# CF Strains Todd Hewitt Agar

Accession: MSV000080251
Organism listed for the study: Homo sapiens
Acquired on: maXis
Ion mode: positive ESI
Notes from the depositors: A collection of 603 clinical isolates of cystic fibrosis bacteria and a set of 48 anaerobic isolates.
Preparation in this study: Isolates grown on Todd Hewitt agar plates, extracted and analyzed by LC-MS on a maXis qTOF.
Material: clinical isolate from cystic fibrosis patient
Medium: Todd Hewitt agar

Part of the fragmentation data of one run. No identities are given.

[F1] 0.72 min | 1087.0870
120.081|47
147.113|41
166.086|154
188.072|41
253.148|41
294.145|40
320.212|43
340.197|29
341.210|50
348.159|38
356.127|34
368.218|40
490.197|30
512.202|47
539.198|46
672.153|40
921.539|27
922.010|999
922.118|94
922.164|58
923.009|235
924.016|31

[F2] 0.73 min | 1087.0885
93.077|44
120.083|61
136.922|29
149.060|29
153.000|27
166.086|211
167.088|34
188.074|24
296.189|32
326.159|28
341.188|32
423.194|26
467.165|29
731.971|27
744.551|28
823.256|29
922.008|999
922.155|59
922.281|24
922.879|23
923.011|322
923.998|43

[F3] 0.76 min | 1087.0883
120.081|35
133.095|24
166.087|120
167.087|48
188.071|20
226.085|21
251.142|24
356.188|25
373.156|21
389.235|20
435.176|22
499.137|21
566.226|28
579.130|22
621.176|20
762.482|20
851.215|23
922.010|999
923.008|285
924.013|43
936.393|22
960.274|20

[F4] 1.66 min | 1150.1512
116.068|46
147.126|45
150.195|59
209.127|48
226.108|54
229.155|999
230.156|136
230.189|65
231.169|320
232.168|61
243.050|52
313.147|54
326.205|47
340.146|65
366.164|44
381.182|61
395.179|45
449.208|45
458.304|50
618.236|51
680.175|48
850.316|77

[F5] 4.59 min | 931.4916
184.151|156
195.077|158
203.099|281
213.118|208
217.138|154
229.155|257
231.143|165
360.186|213
383.228|999
384.229|383
385.237|175
399.209|288
428.214|220
428.261|201
440.108|163
457.177|189
549.268|156
627.351|470
628.363|241
703.325|161
801.610|161
906.116|163

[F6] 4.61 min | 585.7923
116.071|158
162.089|197
211.146|146
215.134|231
216.122|181
229.155|227
230.112|999
231.126|214
245.128|227
251.146|158
259.119|173
260.121|156
305.146|241
306.156|227
337.225|174
365.215|548
366.219|327
399.203|259
533.275|149
551.246|486
552.253|249
583.359|181

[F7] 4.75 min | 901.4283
124.002|87
167.082|91
170.055|86
191.784|85
194.015|98
212.101|483
229.156|352
230.114|89
230.168|86
238.930|91
244.131|177
262.152|86
360.768|86
377.214|87
423.222|139
440.250|999
440.302|144
441.251|114
462.187|189
636.213|87
829.294|86
899.271|131

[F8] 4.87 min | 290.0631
84.081|88
130.044|88
132.010|92
145.048|104
159.029|111
159.067|182
168.030|105
176.958|93
179.060|438
181.074|205
203.088|89
207.055|999
208.055|159
220.022|122
225.065|335
237.034|465
253.044|302
255.043|441
269.024|153
270.185|240
271.187|170
273.057|366

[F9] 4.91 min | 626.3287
116.072|255
183.149|462
184.155|147
188.046|113
207.056|157
211.142|999
225.066|128
229.160|116
244.151|95
272.051|102
273.135|837
274.137|177
301.129|579
302.133|191
322.047|97
326.205|353
395.262|98
398.182|340
399.186|129
405.197|101
483.735|100
524.732|102

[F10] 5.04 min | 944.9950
137.066|337
168.003|376
183.143|407
189.085|394
267.113|356
299.045|350
334.283|388
353.230|604
401.149|439
417.437|344
479.756|363
570.208|503
573.065|363
618.305|426
620.225|388
720.133|376
741.372|363
888.519|369
933.797|337
942.296|376
942.943|388
944.989|999

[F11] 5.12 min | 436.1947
98.987|98
110.078|92
122.079|95
128.106|118
129.101|125
145.047|92
175.062|263
191.057|279
195.116|94
211.137|90
214.086|101
235.056|98
244.907|94
246.154|104
257.134|133
266.032|99
274.144|253
275.145|112
276.159|999
277.159|218
326.033|99
428.150|91

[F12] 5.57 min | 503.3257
77.024|68
86.096|51
121.998|68
149.101|66
159.068|79
176.039|53
204.134|53
208.046|67
209.095|63
242.155|68
243.838|58
244.170|999
245.172|114
259.897|53
260.164|751
261.169|126
289.149|54
311.051|58
337.997|62
353.293|75
409.188|54
416.373|59

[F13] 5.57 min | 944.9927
107.093|577
129.055|479
141.015|401
159.021|401
163.060|866
245.190|464
256.161|408
260.172|436
305.088|500
337.295|394
339.094|450
423.354|676
424.360|612
441.368|999
443.397|415
460.383|401
547.627|408
577.838|436
625.205|401
635.393|394
768.333|429
944.998|957

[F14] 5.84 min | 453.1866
102.090|135
106.067|129
123.051|157
134.069|234
152.108|122
184.137|161
223.049|135
230.159|114
250.192|131
250.885|138
266.025|131
267.002|150
286.114|116
303.080|116
319.108|114
341.228|120
342.985|112
361.312|140
389.011|180
405.080|112
413.254|122
453.186|999

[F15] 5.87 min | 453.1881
101.068|72
108.089|82
131.003|67
134.069|66
149.008|84
158.017|76
160.078|70
178.134|82
181.048|70
198.933|67
201.129|85
242.975|73
303.177|80
339.314|88
341.234|115
372.975|66
378.272|73
382.246|84
433.290|80
436.179|71
447.239|67
453.186|999

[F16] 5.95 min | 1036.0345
115.037|531
116.041|92
137.169|98
189.082|66
210.053|66
224.024|92
246.128|87
377.125|74
385.272|72
471.562|72
478.298|72
522.894|68
526.505|346
742.068|75
797.888|84
803.204|70
861.260|71
923.003|78
943.989|999
944.999|221
945.983|75
957.718|67

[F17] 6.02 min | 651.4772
86.098|110
122.074|102
189.175|132
191.991|111
199.107|108
215.140|117
237.099|132
244.130|143
297.262|119
319.220|169
336.154|150
337.107|108
337.235|999
338.235|308
339.249|145
402.815|132
426.301|106
451.106|126
453.176|130
487.024|134
573.270|115
593.033|110

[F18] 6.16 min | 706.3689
124.103|50
129.109|48
131.002|50
151.013|45
187.092|47
259.090|43
271.251|57
275.772|53
286.181|127
287.188|122
349.221|54
374.239|44
422.365|57
436.374|57
437.193|999
437.259|54
438.195|494
438.257|43
439.199|84
453.150|46
453.253|45
455.669|43

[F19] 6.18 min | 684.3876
270.184|999
271.189|148
271.231|28
272.195|45
273.201|29
437.194|100
438.197|21

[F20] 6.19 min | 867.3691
437.195|91
438.150|21
438.199|25
453.166|999
454.172|297
455.169|127
456.179|26

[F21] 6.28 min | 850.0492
181.112|129
212.095|147
214.135|133
247.030|127
269.947|150
292.165|434
293.173|199
294.181|999
295.183|447
296.233|139
306.181|621
307.187|357
310.174|135
378.980|156
416.986|131
437.192|766
438.192|260
471.022|135
807.367|143
807.998|652
808.181|137
808.989|154

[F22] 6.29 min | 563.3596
69.059|27
212.938|27
229.143|35
233.182|27
239.302|35
272.199|49
273.201|30
284.197|46
285.019|30
291.151|45
292.166|697
293.172|110
293.679|35
294.182|999
295.186|297
295.242|27
310.178|73
312.193|44
368.306|30
379.015|30
387.053|27
438.216|27

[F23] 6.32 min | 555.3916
106.914|38
118.952|33
131.000|37
228.131|38
237.816|38
270.126|52
270.185|999
271.187|241
271.229|61
272.201|862
273.204|96
282.050|40
284.201|560
284.251|34
285.204|207
288.196|827
288.240|60
289.196|116
310.126|37
325.724|37
342.662|36
363.166|34

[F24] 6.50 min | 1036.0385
102.016|69
115.035|352
251.130|60
311.163|64
391.170|60
415.088|74
442.224|75
451.207|62
526.497|112
527.002|99
530.508|81
584.096|61
599.036|66
646.706|82
731.158|72
820.649|68
843.032|62
928.985|62
943.046|68
943.989|999
944.996|222
946.015|117

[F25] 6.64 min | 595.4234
127.084|71
138.845|54
197.135|64
269.020|56
280.263|62
286.767|72
297.030|62
297.203|78
297.251|61
298.216|999
298.279|73
299.219|296
300.220|104
313.003|66
315.216|54
337.073|71
337.116|61
461.202|61
497.437|58
497.526|69
509.148|54
525.260|59

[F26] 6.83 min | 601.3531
89.055|77
133.090|67
137.017|71
185.115|65
211.133|144
212.135|81
241.073|67
266.999|87
277.153|63
289.189|64
291.194|121
316.190|65
326.291|60
327.336|161
341.228|77
357.184|260
391.221|67
425.009|70
567.316|85
567.349|61
574.331|64
601.353|999

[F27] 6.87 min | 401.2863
83.099|127
111.058|132
120.090|101
125.890|125
140.071|101
145.072|132
149.066|127
157.019|138
184.996|103
228.104|140
228.948|158
241.042|140
264.051|103
268.039|105
269.114|154
272.120|119
283.266|138
288.179|109
311.192|117
315.752|107
399.173|103
401.284|999

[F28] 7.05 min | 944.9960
134.968|865
148.974|731
169.095|716
200.197|671
283.226|701
299.148|716
317.234|701
326.169|701
409.172|746
409.220|820
485.117|776
547.492|671
557.360|999
575.637|716
603.559|865
670.447|716
672.379|954
673.372|895
680.320|805
887.020|776
942.643|940
943.419|746

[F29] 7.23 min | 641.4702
119.082|146
205.076|135
206.090|148
211.138|152
215.050|114
222.895|150
242.285|255
268.264|146
283.270|137
304.990|135
321.173|163
337.200|199
343.222|999
344.222|232
345.220|114
345.885|116
359.199|114
370.177|135
395.144|118
553.258|163
604.244|150
606.220|126

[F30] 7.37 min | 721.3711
85.079|122
130.952|115
177.135|135
251.044|117
263.125|131
291.229|106
347.303|140
367.188|119
403.178|108
437.176|106
441.146|106
444.137|108
484.308|106
507.105|103
525.229|999
526.242|189
577.513|162
631.599|103
692.429|113
719.103|117
719.491|420
721.372|133

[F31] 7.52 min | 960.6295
232.239|45
267.155|53
319.222|93
320.251|58
351.256|45
359.866|55
376.184|51
416.171|46
419.271|48
454.135|57
455.299|999
456.296|230
457.318|53
465.328|50
527.316|484
528.313|55
529.325|90
543.295|98
621.275|47
661.548|50
663.159|47
665.183|74

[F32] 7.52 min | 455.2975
81.066|60
120.082|62
162.046|57
209.144|58
211.127|53
218.128|57
233.112|53
245.106|58
250.296|58
266.876|70
267.155|285
267.204|79
275.004|53
286.135|53
289.940|58
293.066|53
297.065|52
302.144|68
341.205|66
360.248|53
397.217|58
455.296|999

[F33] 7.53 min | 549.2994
104.989|162
117.090|96
130.999|91
163.001|112
194.121|130
215.099|154
223.076|97
233.109|162
307.806|101
321.134|94
351.128|93
371.211|93
379.124|102
379.169|999
379.217|94
380.173|214
382.207|107
399.260|104
501.329|112
512.838|99
531.146|96
549.296|146

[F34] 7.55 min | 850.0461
133.088|116
137.131|159
246.084|140
246.256|120
308.148|122
353.256|112
477.907|138
488.333|148
550.296|159
551.500|116
603.443|110
616.424|110
631.479|118
676.515|120
701.735|112
717.356|118
807.995|999
808.163|127
808.995|316
833.175|127
844.980|133
847.681|112

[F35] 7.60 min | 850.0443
171.159|133
222.085|94
241.206|105
258.748|96
263.157|107
311.254|92
314.144|90
447.398|97
488.983|88
510.477|96
551.486|165
553.247|90
553.327|127
569.274|92
669.584|127
701.389|183
718.427|90
723.379|97
724.418|90
808.001|999
809.001|251
845.685|117

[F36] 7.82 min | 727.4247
116.079|137
168.204|176
266.976|142
315.101|238
334.116|121
345.250|156
386.228|151
411.225|133
411.258|151
435.307|172
465.941|137
469.449|126
503.249|170
526.510|126
563.228|142
575.275|126
610.387|142
685.435|999
686.437|291
687.451|220
704.455|124
727.417|609

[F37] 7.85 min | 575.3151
102.096|50
104.994|124
105.068|62
115.953|47
118.088|54
131.000|82
140.068|44
149.018|55
164.987|51
183.151|62
208.176|44
233.113|116
234.130|44
265.173|48
265.244|46
271.160|47
301.080|48
379.171|999
380.170|272
381.173|61
525.092|49
575.308|127

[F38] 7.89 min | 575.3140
115.040|41
120.003|51
149.017|68
167.108|48
173.026|53
203.970|43
205.854|46
233.114|86
247.139|49
248.946|39
269.996|39
313.098|57
339.200|44
347.118|47
368.424|54
379.168|999
379.218|44
380.171|244
381.174|41
382.199|47
383.417|38
408.421|38

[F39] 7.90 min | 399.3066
98.973|85
107.087|88
136.111|93
161.955|55
166.082|90
167.018|97
167.147|109
179.178|152
221.130|145
235.086|178
237.105|78
269.229|109
283.270|90
292.311|114
300.229|66
307.250|142
322.343|71
327.147|88
353.275|64
355.224|88
379.313|178
399.307|999

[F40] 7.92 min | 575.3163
47.990|72
95.084|64
104.995|156
109.102|72
110.973|63
133.086|86
149.008|81
174.872|75
187.046|70
233.112|135
249.103|65
278.108|72
285.886|65
299.090|68
379.169|999
380.052|80
380.174|283
405.182|128
499.261|64
531.989|77
561.357|71
575.317|213

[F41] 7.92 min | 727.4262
136.116|103
169.046|92
211.140|92
229.153|92
233.118|95
283.270|103
293.148|92
315.098|139
323.865|100
375.274|90
379.174|102
435.298|95
442.329|98
502.928|100
503.251|90
575.313|165
612.924|100
685.431|999
686.434|371
687.434|111
723.485|134
727.421|189

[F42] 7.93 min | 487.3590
86.099|128
87.102|180
104.993|115
107.085|121
131.000|107
132.103|126
137.057|153
149.016|145
194.115|119
226.151|126
233.051|147
233.113|186
236.937|103
287.114|117
304.151|128
315.173|103
321.241|132
331.215|111
394.200|115
397.186|115
433.237|124
487.358|999

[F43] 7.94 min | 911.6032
242.282|78
299.117|62
301.222|79
315.152|74
315.830|70
333.996|95
349.009|65
381.266|66
398.030|67
407.280|65
552.902|66
553.336|999
554.164|85
554.339|195
555.340|109
569.331|93
616.587|73
634.495|64
758.562|69
786.519|60
841.459|60
907.757|63

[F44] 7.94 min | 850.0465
207.093|177
233.179|135
256.149|133
319.188|187
335.130|143
403.245|148
405.373|133
493.340|128
494.343|150
524.455|143
539.198|128
575.291|170
575.509|155
625.231|143
645.494|148
764.525|125
784.480|138
807.356|192
808.001|999
809.020|155
810.024|150
846.570|197

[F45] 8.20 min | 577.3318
79.093|52
104.993|75
107.083|56
137.003|47
149.019|118
215.126|44
220.964|47
233.110|146
238.215|45
267.981|48
325.344|48
369.292|45
379.167|999
380.176|152
380.243|58
381.180|44
407.202|361
408.198|149
462.258|48
530.555|56
558.562|49
577.325|73

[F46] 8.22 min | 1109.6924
199.172|160
307.189|118
308.179|116
320.063|157
361.123|111
374.966|136
432.699|134
451.364|125
484.352|116
499.319|136
536.289|134
542.767|130
549.479|185
552.355|113
555.351|187
559.644|153
576.711|118
577.331|999
578.338|759
579.339|375
717.585|118
814.693|111

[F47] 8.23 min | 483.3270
98.975|103
162.094|98
186.085|100
205.042|90
222.916|75
223.082|76
224.081|96
229.210|91
267.200|111
268.157|73
272.159|103
277.203|85
295.188|227
296.190|80
299.066|103
300.052|88
337.102|88
351.721|76
369.226|91
370.193|76
423.191|78
483.330|999

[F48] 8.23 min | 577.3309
149.020|64
213.002|67
215.107|66
229.141|62
229.171|62
233.115|129
243.149|65
258.802|79
280.260|58
318.710|65
341.250|64
374.235|66
379.169|999
379.243|110
380.173|225
407.198|494
408.202|66
450.317|57
501.302|63
573.165|68
575.337|74
577.332|82

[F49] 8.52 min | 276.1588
80.058|212
106.092|150
115.055|138
129.075|134
133.053|134
143.082|195
145.048|127
146.061|253
162.056|125
175.064|999
176.068|191
178.055|146
178.075|132
186.050|164
188.029|140
188.069|166
191.088|189
202.089|210
203.088|150
228.110|134
274.179|294
276.159|140

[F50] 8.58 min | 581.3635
105.036|89
115.036|75
146.039|86
158.105|98
187.059|90
217.769|93
225.079|86
232.936|86
237.142|95
239.162|355
240.201|104
241.169|93
278.187|78
282.277|84
385.219|248
386.224|93
435.305|321
436.311|96
519.258|131
579.357|107
579.527|86
581.368|999

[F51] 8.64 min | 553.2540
95.086|92
101.036|89
109.104|89
115.040|128
165.987|92
166.079|87
176.068|92
214.127|91
215.131|87
233.112|97
327.197|107
340.318|86
343.218|102
356.075|86
416.008|110
418.973|100
450.427|113
494.369|103
550.375|134
550.623|325
551.638|257
553.257|999

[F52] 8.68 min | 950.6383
98.852|61
140.090|68
169.121|64
286.180|759
286.228|96
287.181|138
288.041|68
288.095|45
288.196|999
289.195|230
322.093|49
335.134|61
380.239|64
416.264|57
430.201|45
527.391|50
548.092|53
685.425|77
712.365|44
810.658|54
836.719|55
839.574|52

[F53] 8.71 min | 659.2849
140.962|111
265.251|120
295.094|100
309.038|109
315.308|120
321.002|104
345.017|109
383.139|170
383.347|100
395.088|91
439.200|281
439.395|106
481.155|91
494.688|100
495.262|500
495.338|104
513.293|115
545.466|107
551.323|611
607.393|213
608.390|141
659.285|999

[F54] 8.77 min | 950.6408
180.183|72
217.201|56
235.028|52
286.179|999
287.022|54
287.178|203
288.196|988
288.235|81
289.000|72
289.199|288
290.200|76
291.218|55
314.216|82
367.318|52
461.343|63
467.938|52
492.338|55
566.497|53
571.234|61
685.443|54
686.177|57
687.552|50

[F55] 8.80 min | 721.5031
97.097|109
101.096|138
109.003|139
132.101|107
133.101|105
151.147|129
207.028|100
233.088|100
235.892|120
260.172|154
264.856|130
439.194|129
513.680|114
551.324|179
552.343|166
607.375|191
607.389|130
663.449|390
664.442|134
685.431|999
686.445|116
718.604|152

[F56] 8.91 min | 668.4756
117.090|999
157.101|376
175.134|522
175.167|344
186.121|385
187.125|353
215.146|953
233.172|655
251.187|335
291.214|490
302.209|321
355.069|335
360.247|335
391.800|399
429.294|353
488.324|348
552.335|477
553.342|806
599.226|330
608.384|394
610.393|330
615.817|390

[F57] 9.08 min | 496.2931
111.117|66
125.098|51
162.058|50
177.164|54
181.155|55
184.891|65
241.274|65
242.279|52
243.223|68
245.177|50
270.303|107
271.199|52
297.274|54
329.134|56
389.419|65
441.222|51
451.338|69
457.343|58
464.714|56
492.307|56
494.562|79
496.295|999

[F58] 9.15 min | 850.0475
87.041|146
151.059|119
186.153|119
186.180|149
189.071|137
274.978|130
327.229|126
339.296|114
349.266|112
392.989|130
403.314|128
429.088|135
520.293|142
532.498|121
552.504|114
576.511|119
577.514|194
748.070|119
779.799|176
808.004|999
809.008|327
850.046|140

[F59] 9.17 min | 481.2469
97.064|55
148.025|69
148.119|53
159.119|67
171.102|64
221.118|64
227.021|54
270.810|59
275.073|69
277.081|60
293.093|67
293.209|67
309.118|67
343.133|63
345.871|71
392.253|61
425.180|137
426.186|69
441.055|54
478.324|60
479.242|55
481.243|999

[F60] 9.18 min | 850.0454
137.131|86
185.072|93
187.095|89
274.961|82
283.986|112
313.214|84
338.882|108
405.340|94
430.259|103
490.386|96
539.318|84
549.482|110
551.514|107
553.177|91
565.311|108
603.531|87
656.220|89
685.427|159
805.566|91
808.000|999
809.007|124
847.484|91

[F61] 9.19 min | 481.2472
123.113|92
172.118|62
177.087|57
180.135|49
183.203|60
193.006|53
209.069|56
221.201|56
249.005|49
253.046|54
263.202|53
283.170|63
308.326|53
343.137|56
405.218|68
422.497|67
425.187|108
425.251|88
426.187|52
430.246|66
479.362|55
481.246|999

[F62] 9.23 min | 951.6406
85.910|26
135.125|28
135.822|28
137.059|23
145.914|27
188.078|29
198.074|23
243.053|24
263.067|24
270.113|27
282.711|25
285.341|34
286.179|596
287.184|105
287.687|22
288.143|27
288.195|999
289.198|264
290.172|42
290.207|22
291.205|24
772.704|26

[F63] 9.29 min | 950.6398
96.031|21
143.049|21
286.179|726
287.182|110
287.224|32
288.124|20
288.196|999
289.197|171
290.200|26
